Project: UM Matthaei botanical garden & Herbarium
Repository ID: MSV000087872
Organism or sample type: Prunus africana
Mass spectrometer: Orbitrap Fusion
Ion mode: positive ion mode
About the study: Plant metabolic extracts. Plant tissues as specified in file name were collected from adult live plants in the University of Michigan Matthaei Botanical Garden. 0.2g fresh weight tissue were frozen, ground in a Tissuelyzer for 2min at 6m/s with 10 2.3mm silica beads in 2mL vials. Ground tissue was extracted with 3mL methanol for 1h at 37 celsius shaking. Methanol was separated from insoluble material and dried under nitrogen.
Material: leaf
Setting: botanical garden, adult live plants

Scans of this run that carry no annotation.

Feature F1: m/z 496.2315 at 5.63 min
strong (>30%): 249.149 267.159 323.185 403.151
medium (5-30%): 62.061 137.060 292.190 355.211 446.194 464.204

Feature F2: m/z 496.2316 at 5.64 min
strong (>30%): 249.148 267.159 323.185 403.151
medium (5-30%): 62.061 137.060 292.191 355.213 446.197 464.203

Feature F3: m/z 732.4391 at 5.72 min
strong (>30%): 117.055
medium (5-30%): 355.284 373.295

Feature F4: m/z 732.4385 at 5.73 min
strong (>30%): 117.055 373.294
medium (5-30%): 355.284

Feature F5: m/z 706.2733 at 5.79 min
strong (>30%): 136.062 147.044
medium (5-30%): 97.066 232.119 250.130 358.151 376.163 394.171 402.139 405.153

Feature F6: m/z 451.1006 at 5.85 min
strong (>30%): 305.063
medium (5-30%): 147.044 169.026 305.031 331.366 331.853 337.871 337.906 337.984 451.098

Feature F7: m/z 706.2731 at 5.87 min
strong (>30%): 136.062 147.044
medium (5-30%): 97.066 223.096 232.120 358.149 394.173 402.143 560.242 584.204

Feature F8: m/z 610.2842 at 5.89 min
strong (>30%): 177.088 207.099 283.151
medium (5-30%): 163.073 239.125 337.885 337.922 349.125 355.071 376.138

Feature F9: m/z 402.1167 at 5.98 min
strong (>30%): 402.115
medium (5-30%): 61.077 68.968 123.837 252.742 269.064 337.881 337.917

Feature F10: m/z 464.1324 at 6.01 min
strong (>30%): 331.079 464.131
medium (5-30%): 437.120
weak (<5%): 144.983 228.221 306.003 358.088

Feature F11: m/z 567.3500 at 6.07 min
strong (>30%): 117.055 227.200 370.259
medium (5-30%): 251.199 254.211 269.210 337.889 337.924 399.335 444.383

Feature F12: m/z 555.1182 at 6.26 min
strong (>30%): 469.117
medium (5-30%): 239.022 257.034 263.023 347.045 365.053 487.129 511.128
weak (<5%): 307.049 325.074

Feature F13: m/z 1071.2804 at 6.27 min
strong (>30%): 469.117 511.128
medium (5-30%): 487.127 511.199
weak (<5%): 384.066

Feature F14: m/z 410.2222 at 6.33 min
strong (>30%): 369.195 387.205
medium (5-30%): 269.106 287.118 333.172 351.184 410.224

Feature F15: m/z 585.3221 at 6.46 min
strong (>30%): 165.088 195.099 207.099 283.151
medium (5-30%): 117.055 177.088 253.141 271.151 301.162 370.268

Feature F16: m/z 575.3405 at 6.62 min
strong (>30%): 575.341
medium (5-30%): 57.071 67.055 71.086 81.071 83.086 95.086 123.117 147.044 219.034

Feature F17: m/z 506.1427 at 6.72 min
strong (>30%): 373.089 506.142
medium (5-30%): 337.881 337.917 479.130

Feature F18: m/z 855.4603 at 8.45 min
strong (>30%): 577.235 599.219 855.459
medium (5-30%): 282.980 300.990 313.272 317.179 335.258 595.246 617.226

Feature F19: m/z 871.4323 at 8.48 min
strong (>30%): 313.273 333.151 335.258 372.988 611.221
medium (5-30%): 298.952 354.976 407.187 593.279 615.194
